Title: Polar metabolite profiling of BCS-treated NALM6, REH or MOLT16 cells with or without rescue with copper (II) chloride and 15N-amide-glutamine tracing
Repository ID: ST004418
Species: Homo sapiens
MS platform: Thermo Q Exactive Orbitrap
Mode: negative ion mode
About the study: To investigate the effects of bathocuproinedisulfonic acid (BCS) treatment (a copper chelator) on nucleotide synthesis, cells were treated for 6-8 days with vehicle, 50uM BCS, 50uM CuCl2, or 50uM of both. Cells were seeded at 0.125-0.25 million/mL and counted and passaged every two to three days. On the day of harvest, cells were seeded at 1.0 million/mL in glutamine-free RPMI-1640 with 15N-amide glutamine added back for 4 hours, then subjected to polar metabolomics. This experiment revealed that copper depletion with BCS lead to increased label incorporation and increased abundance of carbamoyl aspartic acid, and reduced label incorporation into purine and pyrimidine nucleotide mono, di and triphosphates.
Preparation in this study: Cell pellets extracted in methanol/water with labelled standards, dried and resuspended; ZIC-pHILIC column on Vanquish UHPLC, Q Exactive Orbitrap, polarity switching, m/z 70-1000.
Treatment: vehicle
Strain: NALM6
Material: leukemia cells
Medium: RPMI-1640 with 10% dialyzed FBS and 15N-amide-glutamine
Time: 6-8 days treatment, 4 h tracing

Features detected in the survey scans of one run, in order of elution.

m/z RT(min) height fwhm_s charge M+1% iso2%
153.990 5.87 1.1e6 19 - - -
246.970 5.87 6.3e5 4 - - -
259.874 5.89 5.7e5 7 - - -
137.106 5.90 2.2e6 16 - - -
140.992 5.90 1.0e6 9 - - -
188.985 5.90 9.3e5 7 - - -
198.062 5.90 6.2e5 7 - - -
270.043 5.92 3.1e5 9 - - -
283.265 5.92 3.0e5 10 - - -
353.008 5.92 6.9e5 5 - - -
259.870 5.92 6.6e5 7 - - -
139.999 5.95 2.4e6 23 - - -
307.004 5.95 1.7e6 4 - - -
154.997 5.95 1.1e6 6 - - -
168.014 5.95 8.3e5 19 - - -
396.180 5.95 6.5e5 16 - - -
245.977 5.95 5.6e5 6 - - -
369.002 5.97 2.0e6 24 - - -
255.234 5.97 1.2e6 9 - - -
87.997 5.97 1.5e6 6 - - -
199.992 5.97 1.1e6 17 - - -
286.920 5.97 5.7e5 9 - - -
379.979 6.00 2.0e6 10 - - -
428.933 6.00 1.8e6 3 - - -
394.916 6.00 1.1e6 7 - - -
338.958 6.00 8.7e5 13 - - -
595.982 6.00 8.1e5 6 - - -
378.971 6.00 7.6e5 9 - - -
247.978 6.00 7.1e5 15 - - -
395.022 6.00 7.0e5 6 - - -
587.997 6.00 6.8e5 6 - - -
229.975 6.00 5.7e5 4 - - -
273.006 6.00 5.6e5 6 - - -
302.015 6.01 2.4e5 6 - - -
777.962 6.02 8.7e5 7 - - -
138.944 6.02 6.8e5 15 - - -
625.950 6.04 1.3e6 3 - - -
258.004 6.04 1.3e6 15 - - -
258.024 6.04 8.8e5 8 - - -
306.844 6.04 8.4e5 10 - - -
